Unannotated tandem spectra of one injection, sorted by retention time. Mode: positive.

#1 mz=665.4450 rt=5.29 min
291.137 = 1
449.216 = 1
494.254 = 1
526.219 = 1
562.211 = 1
600.257 = 1
607.226 = 1
625.285 = 1
625.338 = 1
632.272 = 1
633.225 = 1
646.329 = 1
646.377 = 1
647.272 = 1
650.258 = 1
650.423 = 1
665.445 = 100

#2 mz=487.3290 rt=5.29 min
160.076 = 81
161.080 = 8
207.113 = 4
292.263 = 2
310.272 = 5
321.214 = 4
408.141 = 2
447.321 = 24
448.323 = 9
449.267 = 2
451.333 = 14
452.321 = 11
453.326 = 2
459.246 = 2
461.306 = 3
469.341 = 100
470.342 = 49
471.337 = 7
472.343 = 4

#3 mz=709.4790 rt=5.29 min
253.142 = 6
258.115 = 8
354.135 = 6
393.180 = 8
429.231 = 5
517.249 = 6
575.332 = 6
609.259 = 6
609.304 = 7
667.309 = 10
668.183 = 7
668.291 = 11
668.390 = 6
670.327 = 6
671.396 = 6
677.301 = 6
678.407 = 6
680.355 = 6
691.316 = 10
691.360 = 7
691.472 = 7
693.374 = 6
709.471 = 100

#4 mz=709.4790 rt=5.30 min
349.174 = 59
354.175 = 34
356.657 = 46
384.189 = 50
453.203 = 34
480.349 = 48
487.394 = 35
545.208 = 42
557.338 = 37
609.247 = 42
614.048 = 37
663.287 = 50
663.365 = 41
665.372 = 38
667.272 = 34
667.354 = 34
668.302 = 39
668.374 = 100
668.458 = 78
669.329 = 34
670.341 = 50
691.301 = 44
691.429 = 45
694.270 = 42

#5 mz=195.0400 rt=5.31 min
72.939 = 4
110.073 = 8
113.964 = 8
115.962 = 4
138.066 = 100
139.070 = 8
167.086 = 3

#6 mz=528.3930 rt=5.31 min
85.099 = 28
89.059 = 56
133.082 = 57
160.076 = 30
174.053 = 49
250.121 = 62
398.146 = 29
446.181 = 43
488.181 = 29
489.177 = 35
490.240 = 42
490.259 = 59
490.276 = 41
511.195 = 47
511.225 = 37
511.308 = 42
511.385 = 100
512.193 = 44
512.260 = 29
512.380 = 52

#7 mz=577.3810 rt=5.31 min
233.141 = 32
311.205 = 30
391.139 = 33
444.176 = 29
494.070 = 37
495.089 = 72
495.142 = 28
495.270 = 28
497.200 = 37
499.080 = 36
536.187 = 29
538.237 = 100
539.185 = 40
539.231 = 30
558.299 = 34
559.325 = 37
560.425 = 36
561.345 = 39

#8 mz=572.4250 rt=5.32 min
145.107 = 22
328.149 = 27
461.227 = 22
493.088 = 100
530.267 = 21
532.201 = 21
553.336 = 22
554.324 = 26
556.205 = 38
556.242 = 24
557.278 = 30
557.332 = 30
557.394 = 20

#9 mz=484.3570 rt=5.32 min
89.058 = 66
160.076 = 100
175.084 = 39
192.112 = 30
403.162 = 34
443.162 = 35
444.163 = 37
445.182 = 29
445.242 = 32
465.306 = 40
467.223 = 30
467.356 = 70
469.345 = 96

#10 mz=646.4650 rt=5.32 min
254.151 = 19
291.200 = 14
418.156 = 15
428.265 = 15
533.303 = 15
535.348 = 16
579.241 = 18
587.269 = 16
601.255 = 18
603.309 = 13
605.189 = 18
605.254 = 20
610.450 = 26
611.442 = 35
617.307 = 17
628.240 = 15
628.457 = 100
629.457 = 37
630.352 = 16
630.459 = 14
631.305 = 20
646.466 = 91

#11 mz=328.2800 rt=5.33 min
72.081 = 6
90.092 = 2
202.873 = 2
217.882 = 7
245.876 = 7
246.857 = 2
283.205 = 2
283.263 = 100
284.266 = 22
285.188 = 3
285.266 = 3
288.229 = 3

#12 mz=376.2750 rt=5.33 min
102.094 = 22
183.118 = 24
251.179 = 38
293.225 = 36
302.196 = 49
311.294 = 43
319.114 = 23
333.148 = 22
334.184 = 20
335.168 = 100
336.150 = 20
368.351 = 92
369.355 = 38

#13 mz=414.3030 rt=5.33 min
174.089 = 39
333.166 = 48
335.017 = 32
335.160 = 100
336.011 = 34
372.129 = 53
373.106 = 36
373.146 = 38
375.116 = 33
375.171 = 33
397.241 = 32
398.299 = 54

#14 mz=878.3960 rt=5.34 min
105.073 = 25
139.068 = 29
149.101 = 23
184.053 = 35
220.136 = 54
320.159 = 25
373.155 = 19
391.191 = 19
411.250 = 21
447.310 = 21
486.182 = 25
553.280 = 34
598.259 = 26
620.711 = 29
629.294 = 22
643.257 = 23
669.522 = 25
671.352 = 28
673.273 = 21
728.330 = 19
738.651 = 22
748.323 = 54
837.238 = 21
837.324 = 100
837.381 = 36
838.338 = 78
839.294 = 44
862.448 = 29
876.547 = 20
878.383 = 70

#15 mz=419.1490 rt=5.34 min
335.025 = 22
374.181 = 30
374.703 = 16
376.157 = 15
377.155 = 17
378.174 = 39
379.124 = 18
379.163 = 17
392.310 = 17
402.166 = 22
419.147 = 100

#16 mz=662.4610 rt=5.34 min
89.062 = 15
233.187 = 12
266.119 = 11
277.215 = 13
326.174 = 14
422.195 = 15
551.262 = 11
551.303 = 12
551.330 = 20
572.403 = 13
590.399 = 25
596.432 = 13
607.400 = 23
622.188 = 11
622.246 = 13
623.229 = 14
644.452 = 40
645.399 = 16
646.483 = 14
647.429 = 40
662.452 = 100

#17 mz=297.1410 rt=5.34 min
115.962 = 23
119.085 = 27
135.081 = 22
168.863 = 24
187.870 = 25
189.864 = 100
213.889 = 28
215.887 = 60
217.858 = 34
217.882 = 44
239.139 = 28
240.110 = 25
251.183 = 27
254.113 = 32
256.036 = 24
269.140 = 37
269.189 = 35
271.160 = 24
278.154 = 26
280.174 = 22
281.051 = 23
282.144 = 24

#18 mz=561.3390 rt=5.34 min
160.072 = 8
165.111 = 10
184.074 = 100
405.140 = 9
441.799 = 13
487.264 = 8
495.142 = 9
522.288 = 10
523.188 = 10
543.333 = 16
543.366 = 16
544.345 = 21
544.367 = 10
545.335 = 10

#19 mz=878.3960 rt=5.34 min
205.140 = 58
255.207 = 54
375.174 = 61
394.175 = 58
448.115 = 74
482.071 = 78
499.721 = 90
577.519 = 55
602.275 = 60
602.401 = 94
603.246 = 59
662.185 = 62
665.732 = 73
672.410 = 65
707.620 = 54
735.620 = 69
751.230 = 76
752.297 = 75
821.125 = 58
833.214 = 59
833.457 = 90
837.349 = 92
837.474 = 67
838.331 = 98
839.457 = 67
846.365 = 54
849.325 = 59
860.362 = 100
860.492 = 65

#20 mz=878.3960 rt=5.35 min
169.014 = 72
249.128 = 57
333.227 = 54
335.161 = 62
354.002 = 73
369.054 = 74
382.135 = 50
391.659 = 57
419.252 = 64
438.110 = 47
520.753 = 50
559.672 = 82
577.846 = 76
598.455 = 51
599.267 = 71
634.287 = 47
666.451 = 56
695.218 = 56
715.255 = 47
729.277 = 68
735.624 = 55
803.310 = 49
808.192 = 47
816.258 = 51
822.051 = 51
833.628 = 61
837.330 = 100
859.478 = 84
859.543 = 72
861.446 = 48
865.420 = 56

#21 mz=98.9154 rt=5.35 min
50.347 = 63
51.836 = 100
53.071 = 83
60.797 = 76
61.350 = 74
62.779 = 68
64.412 = 84
67.765 = 64
68.284 = 81
70.262 = 78
72.824 = 76
73.928 = 67
79.507 = 66
91.460 = 64

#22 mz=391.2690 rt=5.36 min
265.255 = 67
268.178 = 54
313.085 = 60
348.130 = 51
349.145 = 75
350.103 = 100
351.201 = 64
351.222 = 70
352.076 = 67
352.111 = 85
353.141 = 54
374.184 = 57
375.210 = 59

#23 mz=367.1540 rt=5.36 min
286.191 = 17
286.207 = 31
311.291 = 52
325.182 = 17
326.962 = 40
327.118 = 26
327.158 = 21
329.124 = 19
338.152 = 20
367.152 = 100

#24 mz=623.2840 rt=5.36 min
466.213 = 1
539.706 = 1
571.822 = 1
578.353 = 1
581.311 = 1
583.221 = 1
583.268 = 1
583.309 = 1
586.399 = 1
590.413 = 1
593.295 = 1
596.359 = 2
605.340 = 1
605.379 = 1
606.266 = 1
606.337 = 2
607.246 = 1
607.343 = 1
608.358 = 1
608.411 = 1
608.447 = 1
623.287 = 100

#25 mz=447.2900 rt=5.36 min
326.796 = 13
348.226 = 39
366.131 = 13
405.135 = 24
406.153 = 12
407.128 = 13
407.203 = 12
419.269 = 18
419.329 = 100
420.328 = 40
431.303 = 20

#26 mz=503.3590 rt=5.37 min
146.061 = 5
148.075 = 6
158.060 = 3
175.086 = 90
176.071 = 100
176.093 = 9
177.073 = 12
193.098 = 95
194.097 = 10
419.152 = 5
445.263 = 4
462.198 = 3
463.238 = 4
465.298 = 7
485.373 = 49
486.375 = 17

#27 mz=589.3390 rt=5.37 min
333.144 = 51
496.213 = 50
510.195 = 68
531.309 = 54
548.219 = 51
548.266 = 49
549.197 = 50
549.225 = 49
550.247 = 100
560.198 = 49
571.209 = 62
571.387 = 71
572.354 = 75
574.225 = 48

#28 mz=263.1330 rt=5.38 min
181.101 = 71
183.120 = 21
193.100 = 25
207.117 = 60
208.122 = 47
221.132 = 100
223.122 = 28
234.117 = 22
235.146 = 41
237.126 = 23
238.125 = 27
248.155 = 45

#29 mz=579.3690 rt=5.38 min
157.098 = 19
262.112 = 23
281.190 = 100
282.194 = 45
325.078 = 34
382.322 = 28
500.115 = 19
537.273 = 26
538.253 = 20
539.191 = 32
539.220 = 19
553.383 = 23
561.300 = 34
561.344 = 33
561.372 = 60
562.389 = 39
564.386 = 20

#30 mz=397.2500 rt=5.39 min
87.043 = 29
123.119 = 29
144.101 = 38
311.295 = 44
356.147 = 37
368.350 = 100
369.350 = 29

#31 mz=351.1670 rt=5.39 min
72.080 = 6
90.092 = 4
165.102 = 7
166.108 = 3
191.067 = 4
247.144 = 100
248.146 = 17
254.856 = 5
254.868 = 13
267.002 = 4
272.880 = 4
283.266 = 5
293.120 = 4
309.145 = 3
309.277 = 94
310.280 = 4
313.109 = 4
313.163 = 3
322.164 = 7
351.168 = 25

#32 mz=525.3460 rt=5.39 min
160.077 = 39
250.118 = 90
312.284 = 36
346.849 = 31
483.178 = 33
483.238 = 39
484.242 = 44
485.252 = 37
487.180 = 33
496.276 = 30
506.280 = 100
507.269 = 32
507.333 = 32
509.282 = 57

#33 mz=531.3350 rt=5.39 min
96.046 = 10
140.074 = 10
220.038 = 24
287.175 = 61
408.281 = 10
409.273 = 22
411.276 = 12
451.053 = 10
452.179 = 18
484.116 = 10
490.218 = 10
491.167 = 100
492.169 = 23
492.267 = 11
493.197 = 18
513.328 = 11
514.219 = 11
514.263 = 11
514.307 = 14

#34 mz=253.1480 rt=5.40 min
145.107 = 85
154.971 = 44
157.106 = 43
169.107 = 44
173.132 = 39
183.113 = 74
185.100 = 45
192.981 = 74
195.118 = 100
196.886 = 46
197.136 = 65
207.124 = 48
210.089 = 60
210.983 = 97
211.079 = 38
211.116 = 94
212.113 = 45
214.073 = 98
222.102 = 39
224.155 = 50
225.128 = 41
236.116 = 47

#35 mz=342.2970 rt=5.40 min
215.865 = 4
282.279 = 3
283.264 = 100
284.267 = 28
301.075 = 41
302.075 = 7
304.281 = 10
342.302 = 11

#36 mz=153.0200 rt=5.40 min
72.936 = 13
88.004 = 29
89.002 = 12
91.013 = 9
91.043 = 12
98.960 = 21
100.960 = 14
110.060 = 9
112.968 = 9
113.961 = 63
113.969 = 27
114.046 = 29
114.109 = 10
115.056 = 82
115.965 = 100
116.043 = 10
117.956 = 42
117.965 = 27
118.968 = 11
119.950 = 8
119.960 = 15
121.957 = 15
126.961 = 12
128.045 = 11
128.054 = 11
129.077 = 27
133.975 = 26
135.972 = 20
136.973 = 9
141.067 = 31
142.077 = 21
151.053 = 10

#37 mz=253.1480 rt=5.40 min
119.089 = 29
139.097 = 27
159.119 = 34
183.079 = 26
183.119 = 68
195.117 = 52
197.135 = 67
211.107 = 25
211.147 = 39
214.085 = 34
214.126 = 28
223.062 = 38
224.069 = 26
224.106 = 73
234.141 = 100
235.152 = 33
237.085 = 28
237.164 = 34
239.097 = 31

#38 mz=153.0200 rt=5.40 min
70.989 = 11
72.936 = 21
72.944 = 15
89.002 = 52
89.037 = 9
91.033 = 17
91.055 = 10
98.959 = 10
100.955 = 17
101.010 = 17
110.063 = 16
113.966 = 100
114.042 = 15
115.052 = 89
115.963 = 87
116.051 = 8
117.956 = 35
117.965 = 14
124.963 = 17
126.051 = 22
128.060 = 57
129.069 = 14
133.976 = 10
137.048 = 10
140.974 = 8
141.076 = 34
142.081 = 13
144.965 = 9

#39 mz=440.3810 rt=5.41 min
102.091 = 1
283.263 = 28
284.267 = 5
300.289 = 14
301.293 = 3
340.321 = 100
341.324 = 22
342.326 = 3
384.347 = 3

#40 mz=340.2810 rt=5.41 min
84.080 = 1
102.092 = 9
180.176 = 2
283.264 = 100
284.267 = 18
285.269 = 2
301.075 = 4
301.235 = 1

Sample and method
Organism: Lecanicillium psalliotae
Acquired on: Xevo TQ MS
Strain: H35
Medium: coffee
Project: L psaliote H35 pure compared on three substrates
